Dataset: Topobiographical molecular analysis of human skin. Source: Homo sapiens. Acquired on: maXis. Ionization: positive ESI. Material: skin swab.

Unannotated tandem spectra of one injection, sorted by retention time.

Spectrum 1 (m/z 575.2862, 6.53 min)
107.009 [0.024]
142.938 [0.060]
149.090 [0.020]
163.076 [0.032]
192.100 [0.027]
195.056 [0.017]
221.078 [0.024]
237.070 [0.020]
239.086 [0.062]
243.115 [0.022]
257.152 [0.027]
261.146 [0.022]
271.160 [0.049]
272.168 [0.027]
276.234 [0.018]
280.108 [0.020]
283.159 [0.025]
315.107 [0.017]
319.224 [0.022]
325.234 [0.060]
365.226 [0.020]
383.235 [0.018]
407.271 [0.024]
455.331 [0.039]
456.329 [0.024]
471.322 [0.056]
479.260 [0.017]
494.309 [0.030]
495.313 [0.039]
496.327 [0.030]
496.420 [0.019]
497.431 [0.020]
539.341 [0.020]
572.383 [0.017]
573.388 [0.024]
575.282 [1.000]

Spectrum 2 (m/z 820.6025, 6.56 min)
102.066 [0.037]
117.094 [0.034]
128.964 [0.030]
133.086 [0.028]
135.087 [0.037]
146.095 [0.031]
155.097 [0.031]
177.109 [0.041]
197.134 [0.030]
219.125 [0.035]
221.141 [0.030]
225.159 [0.031]
263.233 [0.028]
268.237 [0.034]
269.022 [0.032]
290.273 [0.031]
295.127 [0.034]
317.207 [0.030]
329.234 [0.031]
341.280 [0.037]
365.124 [0.031]
424.294 [0.038]
436.299 [0.070]
441.273 [0.030]
455.358 [0.030]
472.771 [0.028]
478.282 [0.028]
501.239 [0.028]
527.333 [0.049]
597.885 [0.030]
803.481 [0.032]
803.571 [0.162]
804.569 [0.106]
817.495 [0.031]
817.589 [0.037]
820.599 [1.000]

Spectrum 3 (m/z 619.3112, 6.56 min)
97.024 [0.020]
139.054 [0.022]
142.114 [0.022]
142.935 [0.035]
151.032 [0.030]
168.105 [0.025]
195.096 [0.018]
196.072 [0.022]
207.065 [0.019]
221.138 [0.019]
222.138 [0.024]
223.078 [0.025]
239.085 [0.034]
243.121 [0.031]
248.917 [0.020]
265.102 [0.019]
269.250 [0.019]
275.267 [0.020]
283.257 [0.020]
319.224 [0.053]
321.237 [0.058]
363.243 [0.020]
393.977 [0.031]
408.819 [0.023]
415.252 [0.023]
438.300 [0.022]
471.337 [0.022]
499.359 [0.108]
500.364 [0.045]
501.364 [0.019]
515.345 [0.035]
539.349 [0.030]
540.470 [0.025]
598.447 [0.021]
617.383 [0.026]
619.307 [1.000]

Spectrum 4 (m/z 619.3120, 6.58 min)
101.060 [0.017]
107.007 [0.017]
125.096 [0.018]
142.936 [0.045]
145.050 [0.017]
151.034 [0.034]
153.093 [0.018]
161.094 [0.022]
193.044 [0.026]
195.062 [0.035]
215.206 [0.018]
236.122 [0.017]
237.068 [0.039]
239.084 [0.029]
242.764 [0.017]
243.154 [0.017]
249.119 [0.018]
255.230 [0.023]
265.101 [0.032]
283.113 [0.022]
287.149 [0.022]
291.233 [0.018]
302.101 [0.019]
309.123 [0.021]
319.221 [0.036]
320.229 [0.022]
321.236 [0.026]
322.243 [0.020]
329.231 [0.019]
455.332 [0.020]
499.359 [0.062]
500.367 [0.032]
539.406 [0.023]
540.411 [0.046]
615.483 [0.026]
619.308 [1.000]

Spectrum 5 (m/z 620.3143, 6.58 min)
97.065 [0.110]
135.113 [0.105]
142.936 [0.178]
149.017 [0.110]
151.032 [0.178]
168.108 [0.105]
177.113 [0.205]
193.046 [0.105]
221.102 [0.105]
222.085 [0.132]
227.132 [0.105]
235.194 [0.105]
237.065 [0.174]
239.085 [0.443]
243.119 [0.114]
257.248 [0.137]
265.097 [0.155]
283.105 [0.151]
284.959 [0.105]
287.146 [0.146]
287.954 [0.110]
307.223 [0.114]
309.127 [0.233]
310.939 [0.105]
319.218 [0.196]
320.753 [0.110]
325.180 [0.110]
327.300 [0.114]
339.249 [0.151]
451.302 [0.105]
499.359 [0.772]
500.366 [0.311]
501.366 [0.137]
539.353 [0.132]
539.406 [0.119]
620.313 [1.000]

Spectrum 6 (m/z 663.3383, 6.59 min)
101.058 [0.022]
133.080 [0.023]
141.106 [0.024]
151.035 [0.020]
151.109 [0.020]
155.099 [0.025]
177.112 [0.022]
183.200 [0.020]
194.940 [0.021]
199.120 [0.023]
221.081 [0.020]
239.087 [0.040]
243.114 [0.042]
265.101 [0.034]
284.265 [0.021]
295.226 [0.034]
309.136 [0.065]
339.249 [0.031]
365.132 [0.030]
387.141 [0.021]
455.331 [0.030]
515.336 [0.027]
543.386 [0.198]
544.388 [0.047]
561.383 [0.045]
563.407 [0.059]
583.374 [0.023]
583.445 [0.052]
584.448 [0.026]
593.600 [0.021]
642.474 [0.053]
659.511 [0.031]
660.517 [0.047]
661.391 [0.039]
661.523 [0.043]
663.333 [1.000]

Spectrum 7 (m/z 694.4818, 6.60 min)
102.066 [0.044]
133.084 [0.037]
135.046 [0.041]
136.081 [0.041]
149.095 [0.042]
157.122 [0.046]
161.088 [0.047]
199.121 [0.044]
215.150 [0.046]
229.804 [0.042]
243.145 [0.036]
244.144 [0.034]
252.926 [0.036]
269.208 [0.034]
269.240 [0.039]
288.190 [0.039]
289.217 [0.037]
309.171 [0.042]
317.703 [0.042]
327.081 [0.037]
331.245 [0.036]
337.135 [0.034]
339.270 [0.039]
353.214 [0.039]
395.184 [0.041]
395.222 [0.044]
432.153 [0.036]
600.464 [0.146]
601.468 [0.073]
668.890 [0.037]
673.500 [0.039]
674.170 [0.041]
690.532 [0.052]
691.527 [0.061]
692.520 [0.054]
694.478 [1.000]

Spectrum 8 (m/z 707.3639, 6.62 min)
97.062 [0.060]
109.103 [0.060]
135.097 [0.066]
155.104 [0.072]
161.091 [0.057]
177.113 [0.057]
183.211 [0.057]
199.138 [0.066]
219.123 [0.057]
227.123 [0.069]
274.179 [0.069]
298.205 [0.060]
301.217 [0.066]
315.178 [0.077]
328.153 [0.060]
347.241 [0.057]
365.133 [0.155]
366.155 [0.077]
402.281 [0.060]
418.209 [0.060]
420.229 [0.066]
563.853 [0.075]
587.410 [0.117]
588.410 [0.166]
588.853 [0.057]
605.415 [0.298]
606.417 [0.160]
607.424 [0.163]
608.430 [0.100]
627.469 [0.163]
703.381 [0.066]
703.540 [0.115]
704.539 [0.123]
705.460 [0.103]
705.508 [0.057]
707.364 [1.000]

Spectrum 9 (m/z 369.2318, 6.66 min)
93.072 [0.442]
95.081 [0.404]
107.069 [0.942]
123.127 [0.596]
127.040 [0.385]
127.146 [0.423]
130.979 [0.442]
137.092 [0.577]
160.129 [0.442]
161.129 [0.346]
163.144 [0.385]
168.054 [0.442]
179.143 [0.750]
205.039 [0.519]
241.186 [0.442]
244.088 [0.404]
256.212 [0.365]
261.213 [0.423]
285.278 [0.577]
289.278 [0.846]
301.286 [0.404]
311.304 [0.365]
324.323 [1.000]
325.242 [0.365]
345.166 [0.385]
367.140 [0.462]
367.249 [0.500]
367.334 [0.827]

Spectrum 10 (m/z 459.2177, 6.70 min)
96.092 [0.022]
105.067 [0.022]
107.047 [0.029]
130.052 [0.021]
132.043 [0.021]
135.043 [1.000]
135.120 [0.021]
136.045 [0.107]
136.120 [0.025]
146.072 [0.064]
149.129 [0.025]
150.065 [0.024]
160.123 [0.021]
161.095 [0.485]
162.098 [0.046]
163.075 [0.024]
163.105 [0.028]
169.120 [0.022]
191.172 [0.038]
209.124 [0.024]
234.189 [0.022]
279.232 [0.024]
281.118 [0.040]
282.123 [0.021]
307.169 [0.054]
308.166 [0.021]
348.240 [0.055]
370.713 [0.026]
377.327 [0.025]
415.288 [0.029]
429.290 [0.025]
441.369 [0.026]
456.347 [0.024]
457.228 [0.030]
457.323 [0.025]
457.371 [0.046]

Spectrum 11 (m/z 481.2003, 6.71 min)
125.129 [0.069]
133.080 [0.073]
134.071 [0.083]
135.117 [0.132]
149.131 [0.066]
155.141 [0.066]
159.096 [0.073]
163.144 [0.073]
165.087 [0.099]
177.111 [0.073]
182.082 [0.066]
183.205 [0.073]
187.147 [0.066]
188.125 [0.069]
200.160 [0.106]
204.152 [0.083]
205.121 [0.069]
217.117 [0.066]
239.141 [0.142]
243.150 [0.086]
257.193 [0.076]
265.167 [0.066]
277.206 [0.092]
283.172 [0.775]
284.179 [0.069]
319.182 [0.086]
344.711 [0.069]
357.233 [0.076]
399.307 [0.224]
400.306 [0.073]
401.316 [0.089]
429.301 [0.069]
465.377 [1.000]
466.374 [0.228]
467.356 [0.139]
481.197 [0.927]

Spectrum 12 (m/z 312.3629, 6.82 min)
95.086 [0.026]
97.098 [0.027]
99.115 [0.022]
105.032 [0.023]
109.101 [0.019]
121.084 [0.023]
135.045 [0.036]
135.117 [0.014]
139.113 [0.021]
147.121 [0.023]
149.056 [0.092]
149.131 [0.019]
157.106 [0.022]
159.121 [0.021]
161.094 [0.076]
163.145 [0.038]
178.171 [0.027]
187.112 [0.021]
193.198 [0.020]
197.137 [0.024]
233.186 [0.025]
238.197 [0.019]
239.230 [0.025]
247.248 [0.021]
269.217 [0.021]
275.230 [0.022]
278.101 [0.024]
279.232 [0.042]
310.273 [0.013]
312.361 [1.000]

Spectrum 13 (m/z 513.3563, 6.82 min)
105.034 [0.102]
105.067 [0.028]
108.088 [0.027]
115.059 [0.030]
120.088 [0.026]
123.042 [0.060]
125.100 [0.032]
137.113 [0.030]
155.104 [0.024]
173.083 [0.026]
177.090 [0.418]
178.093 [0.094]
229.099 [0.027]
231.129 [0.024]
254.142 [0.024]
277.138 [0.027]
285.184 [0.026]
288.180 [0.026]
288.207 [0.024]
292.159 [0.026]
327.210 [0.024]
377.196 [0.098]
378.197 [0.031]
397.268 [0.064]
400.291 [0.032]
406.254 [0.027]
407.244 [0.025]
429.289 [0.025]
437.293 [0.034]
453.337 [0.037]
454.313 [0.028]
455.317 [0.028]
502.143 [0.026]
510.432 [0.025]
511.333 [0.083]
513.354 [1.000]

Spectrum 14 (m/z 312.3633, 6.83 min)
109.100 [0.015]
111.120 [0.011]
113.059 [0.012]
123.111 [0.011]
125.134 [0.009]
133.104 [0.020]
135.045 [0.037]
136.042 [0.012]
149.058 [0.034]
149.132 [0.018]
159.132 [0.010]
161.096 [0.047]
164.993 [0.009]
165.124 [0.021]
167.060 [0.012]
192.185 [0.010]
214.026 [0.011]
215.180 [0.012]
217.192 [0.019]
219.176 [0.010]
227.075 [0.015]
228.041 [0.010]
229.117 [0.009]
235.203 [0.009]
250.223 [0.010]
251.202 [0.009]
255.090 [0.020]
259.248 [0.013]
267.228 [0.012]
271.245 [0.011]
279.236 [0.009]
290.283 [0.009]
297.257 [0.016]
309.185 [0.011]
310.133 [0.011]
312.361 [1.000]

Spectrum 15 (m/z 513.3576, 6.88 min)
105.032 [0.043]
111.043 [0.029]
121.064 [0.028]
125.099 [0.032]
145.075 [0.028]
161.131 [0.029]
175.128 [0.032]
178.123 [0.028]
215.147 [0.028]
227.238 [0.032]
249.193 [0.029]
267.231 [0.028]
271.276 [0.028]
273.222 [0.028]
329.210 [0.029]
343.229 [0.044]
371.254 [0.042]
383.208 [0.033]
397.266 [0.289]
398.276 [0.056]
409.289 [0.033]
411.291 [0.037]
412.292 [0.034]
421.763 [0.029]
423.267 [0.033]
426.301 [0.040]
455.313 [0.083]
456.320 [0.055]
457.321 [0.056]
481.325 [0.038]
495.348 [0.029]
510.396 [0.031]
510.441 [0.035]
511.336 [0.114]
511.440 [0.029]
513.353 [1.000]

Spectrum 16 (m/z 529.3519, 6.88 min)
111.078 [0.076]
133.085 [0.078]
177.110 [0.226]
183.211 [0.056]
210.123 [0.076]
221.139 [0.069]
235.146 [0.059]
245.148 [0.067]
247.130 [0.102]
265.164 [0.061]
271.261 [0.063]
313.209 [0.115]
315.286 [0.089]
327.199 [0.332]
328.203 [0.126]
329.203 [0.093]
341.305 [0.059]
371.246 [0.083]
397.266 [0.228]
398.276 [0.061]
411.285 [0.072]
425.309 [0.076]
439.276 [0.061]
445.282 [0.074]
454.296 [0.067]
472.299 [0.059]
492.365 [0.063]
509.404 [0.336]
510.404 [0.430]
511.334 [0.078]
511.407 [0.124]
512.347 [0.056]
526.430 [0.134]
527.335 [0.152]
527.430 [0.132]
529.347 [1.000]

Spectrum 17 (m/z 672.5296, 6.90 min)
115.109 [0.148]
116.113 [0.041]
124.082 [0.039]
135.044 [0.044]
169.094 [0.039]
173.117 [0.058]
173.152 [0.320]
174.158 [0.071]
231.193 [0.138]
232.195 [0.069]
234.184 [0.044]
249.197 [0.044]
251.187 [0.039]
254.138 [0.051]
264.127 [0.042]
270.835 [0.042]
285.842 [0.039]
289.235 [0.186]
291.210 [0.046]
315.186 [0.041]
323.184 [0.039]
331.193 [0.049]
359.182 [0.041]
365.128 [0.069]
405.323 [0.081]
424.278 [0.039]
452.037 [0.041]
541.408 [0.042]
563.367 [0.042]
615.416 [0.042]
654.879 [0.041]
655.498 [0.189]
656.504 [0.125]
657.548 [0.046]
667.897 [0.042]
672.521 [1.000]

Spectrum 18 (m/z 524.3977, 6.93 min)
95.046 [0.142]
105.069 [0.150]
107.086 [0.354]
109.063 [0.154]
109.102 [0.236]
117.087 [0.146]
119.085 [0.268]
121.064 [0.110]
125.065 [0.114]
125.095 [0.398]
127.108 [0.189]
133.100 [0.181]
135.078 [0.169]
135.116 [0.256]
137.102 [0.118]
139.075 [0.122]
143.105 [1.000]
145.100 [0.177]
147.116 [0.165]
157.102 [0.138]
159.106 [0.114]
161.093 [0.138]
173.134 [0.146]
174.136 [0.114]
175.149 [0.142]
199.146 [0.122]
209.152 [0.146]
215.147 [0.307]
216.152 [0.110]
229.191 [0.134]
249.187 [0.130]
443.333 [0.768]
444.335 [0.189]
489.353 [0.256]
509.404 [0.173]
524.397 [0.181]

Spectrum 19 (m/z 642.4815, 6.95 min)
108.092 [0.087]
109.103 [0.080]
129.090 [0.084]
133.083 [0.087]
134.103 [0.084]
135.037 [0.084]
135.115 [0.084]
141.113 [0.103]
175.098 [0.106]
175.142 [0.080]
177.112 [0.084]
211.148 [0.084]
234.106 [0.095]
251.174 [0.106]
255.229 [0.981]
256.237 [0.141]
271.267 [0.125]
276.009 [0.084]
277.163 [0.114]
283.257 [0.091]
283.280 [0.110]
303.191 [0.095]
327.275 [0.091]
329.729 [0.084]
365.133 [0.118]
365.261 [0.091]
389.904 [0.099]
395.759 [0.114]
399.260 [0.080]
445.257 [0.080]
459.288 [0.103]
608.393 [0.099]
625.445 [0.289]
626.444 [0.091]
640.404 [0.106]
642.476 [1.000]

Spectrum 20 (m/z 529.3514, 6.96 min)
108.086 [0.051]
177.110 [0.028]
189.157 [0.028]
219.137 [0.040]
229.150 [0.035]
247.127 [0.033]
248.177 [0.033]
257.241 [0.029]
301.169 [0.052]
327.197 [0.039]
327.224 [0.039]
328.198 [0.057]
329.201 [0.055]
330.224 [0.035]
369.229 [0.054]
371.251 [0.062]
387.255 [0.049]
389.272 [0.032]
396.263 [0.040]
397.271 [0.336]
398.273 [0.087]
399.258 [0.035]
411.282 [0.092]
413.259 [0.114]
414.268 [0.029]
415.280 [0.036]
439.279 [0.076]
453.289 [0.074]
455.310 [0.105]
456.308 [0.059]
471.307 [0.065]
509.403 [0.031]
526.425 [0.031]
527.333 [0.134]
527.439 [0.032]
529.348 [1.000]

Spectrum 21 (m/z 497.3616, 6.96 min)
103.075 [0.026]
119.086 [0.025]
133.087 [0.026]
134.105 [0.026]
147.062 [0.024]
177.110 [0.039]
187.151 [0.026]
205.155 [0.026]
207.105 [0.025]
209.121 [0.032]
229.234 [0.031]
231.138 [0.026]
239.151 [0.045]
243.216 [0.027]
247.248 [0.025]
253.138 [0.037]
259.088 [0.027]
266.192 [0.030]
267.160 [0.037]
273.175 [0.057]
275.715 [0.027]
285.173 [0.064]
293.203 [0.029]
296.190 [0.029]
303.180 [0.099]
322.198 [0.025]
356.275 [0.025]
371.809 [0.030]
380.306 [0.029]
421.351 [0.070]
465.335 [0.025]
477.821 [0.034]
479.327 [0.039]
480.365 [0.026]
495.346 [0.176]
497.357 [1.000]

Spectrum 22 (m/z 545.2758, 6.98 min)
109.103 [0.055]
113.099 [0.033]
123.040 [0.053]
124.044 [0.037]
135.043 [0.036]
188.132 [0.036]
211.204 [0.036]
217.123 [0.034]
243.166 [0.053]
248.130 [0.034]
259.164 [0.041]
263.235 [0.036]
277.135 [0.044]
279.119 [0.037]
281.249 [0.085]
283.172 [0.068]
284.180 [0.084]
286.181 [0.034]
310.241 [0.040]
314.213 [0.038]
317.037 [0.036]
329.207 [0.107]
374.774 [0.043]
377.258 [0.055]
387.258 [0.036]
413.247 [0.061]
425.321 [0.060]
441.315 [0.037]
465.375 [0.205]
466.404 [0.047]
467.313 [0.037]
491.372 [0.044]
507.375 [0.040]
542.504 [0.045]
543.337 [0.075]
545.270 [1.000]

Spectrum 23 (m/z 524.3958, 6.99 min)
105.068 [0.164]
107.084 [0.101]
109.061 [0.074]
109.100 [0.132]
119.087 [0.128]
121.100 [0.141]
125.099 [0.146]
127.072 [0.099]
127.113 [0.110]
133.087 [0.170]
135.041 [0.067]
135.115 [0.087]
142.094 [0.135]
143.106 [0.139]
149.130 [0.070]
159.101 [0.240]
175.108 [0.072]
187.139 [0.076]
191.139 [0.094]
193.157 [0.085]
209.154 [0.267]
221.137 [0.085]
227.163 [0.175]
231.172 [0.103]
265.167 [0.096]
271.263 [0.112]
281.242 [0.067]
283.178 [0.078]
315.290 [0.128]
327.203 [0.294]
328.197 [0.078]
368.240 [0.076]
443.333 [0.686]
444.333 [0.226]
509.404 [1.000]
510.404 [0.222]

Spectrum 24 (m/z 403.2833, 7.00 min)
91.054 [0.050]
131.088 [0.064]
147.062 [0.043]
191.079 [0.059]
195.121 [0.053]
198.154 [0.050]
201.002 [0.048]
215.176 [0.055]
218.200 [0.046]
221.185 [0.043]
255.228 [0.160]
256.230 [0.032]
266.199 [0.050]
271.242 [0.041]
275.217 [0.062]
299.255 [0.071]
305.173 [0.048]
313.253 [0.050]
325.269 [0.059]
326.267 [0.046]
347.130 [0.043]
356.283 [0.050]
365.263 [0.073]
369.277 [0.041]
369.317 [0.043]
372.733 [0.062]
374.270 [0.050]
380.310 [0.048]
383.323 [0.050]
398.192 [0.055]
400.271 [0.037]
401.219 [0.055]
401.254 [0.080]
401.309 [0.105]
403.281 [1.000]

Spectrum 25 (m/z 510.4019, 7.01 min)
105.071 [0.033]
107.086 [0.055]
109.100 [0.037]
119.084 [0.036]
121.097 [0.044]
123.081 [0.049]
123.120 [0.031]
125.095 [0.057]
135.114 [0.050]
143.104 [0.111]
149.129 [0.062]
153.095 [0.031]
157.102 [0.036]
159.117 [0.041]
161.132 [0.036]
177.110 [0.036]
187.145 [0.044]
191.139 [0.033]
193.157 [0.041]
199.146 [0.039]
229.191 [0.045]
255.230 [1.000]
256.232 [0.177]
257.236 [0.036]
258.240 [0.038]
343.288 [0.038]
397.273 [0.062]
411.286 [0.039]
430.287 [0.035]
472.430 [0.031]
473.353 [0.035]
493.374 [0.302]
494.377 [0.066]
495.363 [0.055]
508.343 [0.037]
510.398 [0.115]

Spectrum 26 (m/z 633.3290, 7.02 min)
111.112 [0.028]
134.087 [0.026]
141.111 [0.030]
142.937 [0.078]
151.033 [0.033]
166.095 [0.028]
195.056 [0.061]
199.124 [0.029]
221.069 [0.029]
222.132 [0.024]
232.127 [0.027]
239.086 [0.039]
240.089 [0.061]
256.187 [0.025]
262.127 [0.026]
265.093 [0.044]
265.145 [0.027]
287.144 [0.027]
288.187 [0.026]
291.232 [0.024]
325.880 [0.026]
333.249 [0.038]
403.354 [0.027]
405.765 [0.033]
421.286 [0.034]
513.311 [0.025]
513.375 [0.191]
514.379 [0.058]
526.370 [0.025]
577.369 [0.037]
581.394 [0.026]
623.461 [0.027]
630.244 [0.034]
631.246 [0.042]
631.412 [0.072]
633.324 [1.000]

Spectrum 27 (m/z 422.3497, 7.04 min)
101.058 [0.074]
109.097 [0.089]
121.103 [0.070]
130.079 [0.070]
133.088 [0.196]
150.087 [0.089]
181.120 [0.070]
185.099 [0.070]
191.137 [0.148]
195.125 [0.114]
211.162 [0.074]
214.032 [0.078]
224.134 [0.074]
227.240 [0.078]
239.146 [0.148]
240.042 [0.070]
243.104 [0.070]
247.032 [0.070]
255.230 [1.000]
256.237 [0.118]
257.239 [0.092]
315.287 [0.070]
325.266 [0.066]
326.204 [0.081]
341.199 [0.078]
349.214 [0.078]
377.317 [0.085]
393.220 [0.074]
401.193 [0.081]
405.321 [0.107]
420.303 [0.136]

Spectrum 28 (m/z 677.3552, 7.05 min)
129.054 [0.018]
131.008 [0.018]
141.087 [0.018]
142.936 [0.036]
143.105 [0.020]
145.099 [0.018]
161.131 [0.018]
184.108 [0.018]
207.017 [0.018]
229.156 [0.018]
239.087 [0.032]
265.102 [0.027]
267.120 [0.021]
270.145 [0.018]
287.142 [0.019]
309.129 [0.028]
337.100 [0.026]
362.252 [0.018]
365.134 [0.020]
365.267 [0.018]
400.242 [0.021]
413.916 [0.018]
422.295 [0.025]
425.332 [0.022]
557.400 [0.238]
558.406 [0.112]
559.402 [0.035]
573.391 [0.035]
575.413 [0.034]
576.411 [0.023]
577.412 [0.038]
578.431 [0.021]
580.378 [0.029]
597.446 [0.028]
675.465 [0.042]
677.350 [1.000]

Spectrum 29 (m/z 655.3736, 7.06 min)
109.066 [0.044]
133.080 [0.055]
157.099 [0.042]
173.152 [0.092]
177.113 [0.055]
181.091 [0.044]
185.137 [0.048]
193.160 [0.042]
195.093 [0.044]
223.046 [0.042]
227.057 [0.050]
227.177 [0.046]
254.135 [0.042]
299.202 [0.052]
311.255 [0.046]
319.136 [0.048]
341.195 [0.048]
358.358 [0.042]
365.135 [0.057]
388.230 [0.042]
419.985 [0.048]
483.366 [0.128]
506.810 [0.061]
531.394 [0.061]
547.981 [0.050]
554.329 [0.046]
554.414 [0.111]
555.435 [0.096]
556.461 [0.042]
560.492 [0.050]
571.460 [0.094]
572.458 [0.088]
575.411 [1.000]
576.413 [0.434]
577.411 [0.168]
653.433 [0.055]

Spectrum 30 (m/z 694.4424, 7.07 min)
131.067 [0.087]
133.087 [0.114]
135.042 [0.079]
159.016 [0.094]
177.107 [0.098]
199.118 [0.098]
210.112 [0.079]
221.145 [0.087]
229.160 [0.087]
236.149 [0.106]
279.841 [0.098]
281.250 [0.083]
283.258 [0.114]
291.195 [0.083]
309.271 [0.083]
312.296 [0.110]
333.225 [0.087]
335.219 [0.110]
337.102 [0.114]
345.188 [0.091]
351.239 [0.094]
365.123 [0.087]
371.242 [0.083]
421.172 [0.083]
454.883 [0.106]
507.369 [0.118]
517.274 [0.091]
597.463 [0.181]
614.484 [1.000]
615.482 [0.260]
615.554 [0.083]
619.436 [0.161]
677.440 [0.102]
677.478 [0.083]
690.127 [0.094]
691.438 [0.138]

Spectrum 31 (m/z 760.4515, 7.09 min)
130.956 [0.032]
152.994 [0.032]
181.128 [0.042]
210.132 [0.033]
239.088 [0.037]
277.097 [0.037]
281.239 [0.032]
297.279 [0.037]
319.186 [0.033]
335.199 [0.037]
347.304 [0.035]
351.171 [0.033]
363.218 [0.035]
413.281 [0.035]
416.249 [0.035]
416.302 [0.032]
421.337 [0.062]
428.243 [0.037]
460.365 [0.032]
503.333 [0.032]
508.175 [0.035]
517.314 [0.032]
519.310 [0.037]
525.171 [0.040]
659.504 [0.047]
659.742 [0.032]
663.465 [1.000]
664.468 [0.438]
665.465 [0.048]
677.354 [0.032]
685.521 [0.033]
742.419 [0.035]
757.035 [0.033]
757.399 [0.040]
758.428 [0.040]
758.505 [0.045]

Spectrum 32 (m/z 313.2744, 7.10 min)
105.032 [0.102]
109.100 [0.065]
111.081 [0.068]
111.114 [0.058]
125.132 [0.126]
132.055 [0.062]
135.042 [0.203]
136.045 [0.132]
141.123 [0.062]
146.071 [0.062]
149.060 [0.068]
155.144 [0.077]
161.097 [0.086]
162.099 [0.074]
163.149 [0.068]
199.098 [0.083]
205.197 [0.089]
210.104 [0.058]
223.206 [0.065]
224.208 [0.077]
239.233 [0.102]
245.226 [0.065]
246.186 [0.062]
255.097 [0.062]
257.247 [0.092]
275.191 [0.062]
275.256 [0.074]
297.241 [0.065]
311.111 [0.043]
311.162 [0.323]
311.249 [0.052]
313.273 [1.000]

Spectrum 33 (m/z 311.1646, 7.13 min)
91.055 [0.011]
93.066 [0.008]
103.052 [0.008]
104.056 [0.009]
105.068 [0.053]
106.070 [0.011]
107.049 [0.020]
116.057 [0.009]
117.070 [0.027]
118.077 [0.057]
119.079 [0.013]
121.099 [0.010]
125.057 [0.008]
131.054 [0.009]
133.067 [0.009]
133.101 [0.008]
135.043 [0.201]
136.048 [0.019]
146.072 [0.046]
147.071 [0.013]
149.130 [0.012]
160.988 [0.008]
161.096 [0.255]
162.099 [0.033]
177.054 [0.025]
203.105 [0.021]
205.197 [0.008]
213.157 [0.008]
222.061 [0.009]
237.089 [0.014]
237.224 [0.009]
250.038 [0.010]
255.099 [0.032]
265.217 [0.009]
309.129 [0.010]
311.163 [1.000]

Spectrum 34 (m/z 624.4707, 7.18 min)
117.068 [0.091]
121.106 [0.087]
133.088 [0.188]
135.043 [0.114]
146.116 [0.104]
155.099 [0.087]
177.110 [0.124]
178.112 [0.084]
188.095 [0.097]
209.074 [0.084]
222.144 [0.084]
259.177 [0.081]
280.143 [0.081]
281.186 [0.084]
281.246 [1.000]
282.249 [0.144]
283.252 [0.101]
285.849 [0.097]
293.180 [0.084]
313.176 [0.869]
314.181 [0.403]
331.210 [0.087]
333.145 [0.359]
334.146 [0.091]
337.103 [0.198]
338.104 [0.091]
343.214 [0.091]
361.730 [0.084]
369.199 [0.084]
405.765 [0.104]
479.731 [0.101]
607.439 [0.527]
608.439 [0.289]
621.323 [0.131]
622.024 [0.265]
624.467 [0.708]

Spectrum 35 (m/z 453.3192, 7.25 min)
109.102 [0.028]
111.115 [0.047]
114.089 [0.025]
121.099 [0.031]
125.098 [0.027]
133.084 [0.037]
135.069 [0.026]
145.049 [0.026]
159.119 [0.026]
161.061 [0.046]
162.132 [0.024]
170.200 [0.025]
187.115 [0.024]
193.160 [0.031]
195.099 [0.026]
213.149 [0.027]
215.139 [0.026]
219.211 [0.026]
229.147 [0.030]
239.146 [0.033]
254.047 [0.025]
258.157 [0.028]
263.171 [0.026]
280.114 [0.024]
297.218 [0.025]
299.254 [0.033]
301.141 [0.027]
339.229 [0.040]
353.217 [0.028]
369.292 [0.066]
370.293 [0.025]
371.301 [0.041]
435.326 [0.027]
451.289 [0.026]
451.329 [0.040]
453.317 [1.000]

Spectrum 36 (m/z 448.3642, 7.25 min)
111.053 [0.022]
131.081 [0.023]
135.098 [0.029]
139.042 [0.022]
143.106 [0.021]
151.094 [0.028]
161.057 [0.024]
176.154 [0.028]
177.112 [0.024]
179.072 [0.022]
193.976 [0.021]
222.111 [0.022]
225.165 [0.021]
239.139 [0.022]
239.245 [0.025]
241.143 [0.022]
253.208 [0.022]
281.247 [0.259]
282.247 [0.046]
283.250 [0.023]
347.312 [0.044]
348.319 [0.048]
349.320 [0.042]
365.343 [0.022]
369.297 [1.000]
370.301 [0.143]
371.305 [0.038]
411.306 [0.041]
415.323 [0.034]
431.327 [0.031]
435.366 [0.024]
439.108 [0.022]
445.169 [0.024]
445.284 [0.034]
446.262 [0.028]
446.315 [0.024]

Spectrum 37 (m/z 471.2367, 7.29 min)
92.058 [0.049]
105.069 [0.071]
135.113 [0.100]
137.129 [0.054]
147.115 [0.046]
149.041 [0.046]
153.090 [0.051]
155.105 [0.056]
157.100 [0.058]
165.092 [0.046]
177.129 [0.058]
181.126 [0.058]
182.104 [0.054]
189.171 [0.054]
197.123 [0.046]
201.160 [0.051]
211.133 [0.051]
217.117 [0.046]
220.219 [0.056]
225.165 [0.061]
239.076 [0.051]
247.173 [0.046]
313.243 [0.056]
325.264 [0.051]
335.261 [0.046]
343.189 [0.046]
371.303 [0.049]
392.366 [0.075]
430.328 [0.068]
435.331 [0.068]
453.345 [0.056]
454.340 [0.044]
455.336 [0.090]
469.248 [0.063]
469.285 [0.095]
471.235 [1.000]

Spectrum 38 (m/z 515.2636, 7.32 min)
121.097 [0.011]
142.936 [0.021]
144.979 [0.012]
151.072 [0.015]
155.099 [0.020]
169.122 [0.012]
178.110 [0.017]
183.092 [0.011]
217.144 [0.013]
239.146 [0.019]
245.151 [0.014]
253.217 [0.012]
263.107 [0.012]
269.221 [0.012]
287.162 [0.013]
289.227 [0.012]
313.273 [0.020]
347.259 [0.022]
367.275 [0.019]
385.238 [0.014]
386.238 [0.011]
395.368 [0.011]
397.270 [0.026]
398.274 [0.035]
399.267 [0.022]
411.302 [0.031]
431.318 [0.014]
435.366 [0.028]
436.398 [0.045]
439.280 [0.018]
451.344 [0.014]
455.305 [0.034]
456.211 [0.012]
456.321 [0.011]
513.353 [0.135]
515.261 [1.000]

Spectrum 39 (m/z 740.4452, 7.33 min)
105.033 [0.051]
157.026 [0.038]
177.071 [0.033]
183.081 [0.024]
183.101 [0.034]
203.072 [0.030]
204.080 [0.137]
205.086 [0.029]
232.074 [0.930]
233.078 [0.198]
234.073 [0.025]
250.085 [1.000]
251.087 [0.191]
252.091 [0.035]
362.208 [0.265]
363.215 [0.088]
377.262 [0.021]
377.298 [0.032]
378.299 [0.042]
379.237 [0.260]
379.278 [0.106]
380.237 [0.105]
380.277 [0.031]
381.256 [0.030]
384.192 [0.730]
385.195 [0.067]
398.199 [0.028]
402.205 [0.043]
738.305 [0.022]

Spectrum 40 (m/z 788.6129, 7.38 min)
95.085 [0.034]
102.067 [0.066]
113.059 [0.056]
115.111 [0.096]
133.083 [0.031]
173.151 [0.179]
175.153 [0.047]
177.110 [0.035]
221.141 [0.036]
231.193 [0.107]
233.177 [0.035]
289.235 [0.070]
291.211 [0.044]
295.695 [0.034]
309.191 [0.039]
317.703 [0.036]
327.219 [0.041]
339.284 [0.035]
347.281 [0.060]
388.265 [0.038]
419.237 [0.043]
419.785 [0.036]
440.304 [0.035]
455.879 [0.038]
463.358 [0.035]
523.384 [0.033]
569.313 [0.047]
650.674 [0.034]
687.080 [0.033]
771.585 [0.126]
772.585 [0.038]
773.579 [0.050]
783.632 [0.047]
786.533 [0.051]
786.720 [0.051]
788.610 [1.000]
